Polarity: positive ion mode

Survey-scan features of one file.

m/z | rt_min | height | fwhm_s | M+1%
641.440 | 13.66 | 1.7e2 | 17 | -
671.291 | 13.99 | 1.6e2 | 26 | -
759.440 | 14.00 | 1.5e2 | 12 | 61
279.230 | 14.05 | 1.9e2 | 15 | -
812.517 | 14.07 | 3.8e2 | 19 | 49
817.470 | 14.09 | 5.6e2 | 19 | 50
833.443 | 14.09 | 1.7e2 | 24 | 54
461.324 | 14.10 | 1.8e2 | 13 | 37
780.543 | 14.11 | 1.7e2 | 69 | -
605.369 | 14.13 | 1.8e2 | 15 | 36
778.539 | 14.16 | 8.6e2 | 41 | 50
573.393 | 14.16 | 1.8e2 | 14 | 53
598.404 | 14.16 | 1.7e2 | 14 | -
583.416 | 14.17 | 4.5e2 | 9 | 42
600.414 | 14.18 | 3.3e3 | 10 | 50
615.407 | 14.18 | 6.2e2 | 15 | -
581.405 | 14.18 | 4.2e2 | 11 | 53
383.256 | 14.18 | 2.4e2 | 14 | 31
672.427 | 14.18 | 1.6e2 | 7 | -
565.403 | 14.18 | 1.6e2 | 7 | 41
599.412 | 14.19 | 1.4e3 | 13 | -
618.423 | 14.19 | 3.0e2 | 14 | 34
597.401 | 14.19 | 2.3e2 | 12 | -
633.414 | 14.20 | 7.0e2 | 15 | -
501.355 | 14.21 | 2.4e2 | 15 | -
317.210 | 14.21 | 1.8e2 | 10 | -
469.279 | 14.21 | 1.7e2 | 35 | -
617.419 | 14.22 | 7.5e2 | 14 | -
634.419 | 14.22 | 3.1e2 | 15 | 35
616.412 | 14.23 | 6.4e2 | 15 | -
631.402 | 14.23 | 1.6e2 | 17 | -
884.576 | 14.28 | 2.4e2 | 13 | -
673.445 | 14.28 | 1.8e2 | 11 | 48
655.451 | 14.29 | 2.2e2 | 9 | 56
890.534 | 14.34 | 2.4e2 | 11 | -
889.530 | 14.38 | 4.2e2 | 11 | -
655.276 | 14.39 | 6.1e2 | 13 | 42
653.261 | 14.43 | 2.9e2 | 11 | 63
796.521 | 14.43 | 2.6e2 | 14 | -
581.420 | 14.43 | 1.8e2 | 13 | -
801.478 | 14.50 | 5.7e2 | 14 | 48
800.470 | 14.53 | 2.8e2 | 12 | -
597.414 | 14.54 | 3.8e2 | 11 | 46
794.505 | 14.54 | 2.0e2 | 11 | -
799.462 | 14.56 | 5.1e2 | 10 | -
601.424 | 14.60 | 1.5e2 | 15 | -
600.423 | 14.62 | 2.8e2 | 27 | -
616.414 | 14.64 | 3.2e2 | 22 | -
559.397 | 14.68 | 2.9e2 | 10 | 43
542.390 | 14.68 | 1.8e2 | 10 | 29
743.435 | 14.69 | 6.3e2 | 10 | 47
222.182 | 14.69 | 2.3e2 | 9 | -
262.724 | 14.70 | 1.3e3 | 10 | -
262.949 | 14.70 | 8.0e2 | 8 | -
263.081 | 14.70 | 6.5e2 | 10 | -
263.628 | 14.70 | 4.4e2 | 10 | -
264.410 | 14.70 | 2.8e2 | 9 | -
264.738 | 14.70 | 2.1e2 | 8 | -
263.188 | 14.70 | 1.6e2 | 5 | -
310.239 | 14.70 | 1.6e2 | 12 | 26
541.387 | 14.71 | 4.7e2 | 11 | -
277.242 | 14.71 | 3.4e2 | 11 | -
264.195 | 14.71 | 1.9e2 | 8 | -
759.428 | 14.71 | 1.9e2 | 8 | 53
292.228 | 14.71 | 2.2e2 | 11 | -
221.174 | 14.72 | 5.0e2 | 12 | -
262.226 | 14.73 | 2.4e3 | 10 | -
220.165 | 14.73 | 1.0e3 | 12 | -
262.636 | 14.73 | 8.3e2 | 10 | -
263.737 | 14.73 | 7.6e2 | 8 | -
264.077 | 14.73 | 5.6e2 | 8 | -
263.415 | 14.73 | 3.7e2 | 10 | -
262.843 | 14.73 | 2.1e2 | 9 | -
799.459 | 14.74 | 6.0e2 | 10 | 53
263.250 | 14.75 | 2.0e3 | 13 | -
264.262 | 14.75 | 5.3e2 | 12 | -
261.243 | 14.75 | 4.5e2 | 12 | -
794.506 | 14.75 | 2.1e2 | 10 | -
282.275 | 14.83 | 1.1e3 | 12 | -
582.423 | 14.87 | 4.7e2 | 8 | -
283.281 | 14.87 | 2.7e2 | 7 | -
469.277 | 14.87 | 1.7e2 | 9 | 33
783.466 | 14.87 | 1.8e3 | 8 | 46
599.427 | 14.87 | 9.0e2 | 9 | 44
761.484 | 14.87 | 3.9e2 | 8 | 52
757.416 | 14.88 | 2.1e2 | 7 | 40
581.419 | 14.90 | 1.0e3 | 9 | -
785.472 | 14.90 | 3.0e2 | 8 | -
748.483 | 14.92 | 1.6e2 | 9 | -
677.198 | 14.96 | 2.2e2 | 12 | 55
627.462 | 14.96 | 1.7e2 | 13 | -
659.236 | 14.97 | 2.0e2 | 13 | -
627.475 | 14.99 | 1.6e2 | 6 | -
622.254 | 15.00 | 1.3e4 | 9 | -
1257.531 | 15.00 | 5.0e2 | 9 | 77
1263.520 | 15.00 | 3.4e2 | 10 | 90
619.257 | 15.00 | 2.1e2 | 8 | -
1241.531 | 15.01 | 1.0e4 | 8 | 77
621.859 | 15.01 | 6.2e3 | 8 | -
622.860 | 15.01 | 5.7e3 | 7 | -
623.043 | 15.01 | 2.5e3 | 7 | -
624.066 | 15.01 | 2.2e3 | 7 | 31
623.559 | 15.01 | 1.7e3 | 7 | -
624.273 | 15.01 | 1.7e3 | 10 | -
653.262 | 15.01 | 1.4e3 | 10 | 53
687.269 | 15.01 | 8.1e2 | 10 | 43
655.277 | 15.01 | 7.1e2 | 10 | 41
638.274 | 15.01 | 4.6e2 | 10 | -
636.261 | 15.01 | 4.5e2 | 10 | -
685.256 | 15.01 | 2.9e2 | 10 | -
652.257 | 15.01 | 2.2e2 | 10 | -
625.776 | 15.01 | 2.1e2 | 7 | 44
701.267 | 15.01 | 1.8e2 | 10 | -
669.258 | 15.02 | 1.2e3 | 10 | 52
671.273 | 15.02 | 9.3e2 | 10 | 39
1399.761 | 15.02 | 1.9e2 | 7 | 81
1246.520 | 15.02 | 1.7e2 | 4 | -
699.268 | 15.02 | 1.6e2 | 10 | -
1861.806 | 15.02 | 1.6e2 | 8 | 97
703.264 | 15.03 | 4.2e2 | 10 | 43
1240.529 | 15.03 | 3.2e2 | 10 | -
626.289 | 15.03 | 1.9e2 | 9 | -
719.260 | 15.03 | 1.8e2 | 10 | 47
621.222 | 15.03 | 1.4e4 | 8 | -
623.279 | 15.03 | 6.6e3 | 10 | -
621.991 | 15.03 | 6.6e3 | 7 | -
624.570 | 15.03 | 1.2e3 | 7 | 22
796.521 | 15.03 | 1.2e3 | 9 | 47
743.475 | 15.03 | 4.1e2 | 8 | 49
986.607 | 15.03 | 3.9e2 | 12 | 56
624.777 | 15.03 | 3.8e2 | 9 | -
694.291 | 15.03 | 2.4e2 | 10 | -
529.386 | 15.03 | 2.1e2 | 17 | 36
708.270 | 15.03 | 1.8e2 | 10 | 59
686.261 | 15.03 | 1.7e2 | 11 | -
1007.538 | 15.03 | 1.7e2 | 10 | 52
801.474 | 15.04 | 1.7e3 | 9 | 46
991.559 | 15.04 | 6.9e2 | 12 | 59
623.857 | 15.04 | 5.5e2 | 9 | -
501.356 | 15.04 | 5.4e2 | 8 | 38
625.274 | 15.04 | 5.3e2 | 10 | -
817.453 | 15.04 | 4.8e2 | 9 | 43
635.255 | 15.04 | 3.8e2 | 11 | -
639.281 | 15.04 | 2.5e2 | 13 | -
637.268 | 15.05 | 1.1e3 | 10 | -
620.260 | 15.06 | 2.9e3 | 13 | -
673.282 | 15.06 | 1.5e2 | 8 | -
689.283 | 15.07 | 3.2e2 | 10 | -
810.533 | 15.07 | 2.4e2 | 12 | 53
651.250 | 15.07 | 1.9e2 | 10 | -
810.539 | 15.08 | 2.4e2 | 8 | -
798.512 | 15.08 | 1.9e2 | 7 | -
597.415 | 15.10 | 2.0e2 | 8 | -
611.466 | 15.11 | 5.8e2 | 11 | 43
799.461 | 15.12 | 8.8e2 | 8 | 50
794.515 | 15.12 | 6.0e2 | 7 | 44
643.257 | 15.12 | 5.4e2 | 15 | 42
975.566 | 15.12 | 4.9e2 | 10 | 55
583.432 | 15.13 | 2.0e3 | 8 | 44
727.477 | 15.13 | 2.5e2 | 7 | 54
808.546 | 15.13 | 2.3e2 | 4 | 50
313.271 | 15.13 | 2.2e2 | 10 | -
745.487 | 15.14 | 7.4e2 | 7 | 50
780.532 | 15.14 | 3.7e2 | 7 | 50
401.201 | 15.14 | 1.8e2 | 7 | 44
785.482 | 15.14 | 1.9e3 | 6 | 48
759.434 | 15.14 | 2.1e2 | 6 | 57
803.479 | 15.16 | 3.3e2 | 20 | 47
840.548 | 15.16 | 1.9e2 | 17 | 60
687.289 | 15.16 | 1.7e2 | 8 | -
845.496 | 15.17 | 4.0e2 | 8 | -
829.507 | 15.19 | 7.6e2 | 7 | 46
773.516 | 15.19 | 2.7e2 | 15 | 56
825.558 | 15.19 | 1.7e2 | 13 | -
846.498 | 15.20 | 2.3e2 | 8 | -
989.529 | 15.20 | 1.6e2 | 8 | 62
668.285 | 15.20 | 2.2e2 | 6 | -
768.556 | 15.20 | 1.7e2 | 8 | 56
883.501 | 15.20 | 1.6e2 | 13 | 71
669.290 | 15.21 | 1.3e3 | 7 | 41
589.242 | 15.22 | 1.2e3 | 8 | 44
702.469 | 15.22 | 1.5e2 | 8 | -
968.596 | 15.23 | 2.0e2 | 9 | 67
589.480 | 15.23 | 1.7e2 | 19 | -
752.466 | 15.24 | 1.9e2 | 6 | -
973.551 | 15.25 | 7.0e2 | 8 | 55
609.452 | 15.25 | 5.1e2 | 10 | 48
783.464 | 15.25 | 3.2e3 | 7 | 50
799.442 | 15.25 | 7.9e2 | 7 | 47
757.417 | 15.25 | 2.9e2 | 8 | 47
768.546 | 15.25 | 1.7e2 | 4 | -
581.417 | 15.26 | 2.1e3 | 7 | 45
801.472 | 15.26 | 1.2e3 | 7 | 48
761.483 | 15.26 | 6.6e2 | 7 | 47
806.541 | 15.26 | 3.3e2 | 7 | 52
792.516 | 15.26 | 2.9e2 | 7 | 48
625.266 | 15.26 | 2.4e2 | 7 | 47
717.397 | 15.26 | 2.1e2 | 7 | 58
501.356 | 15.26 | 1.9e2 | 7 | 42
791.421 | 15.26 | 1.7e2 | 5 | -
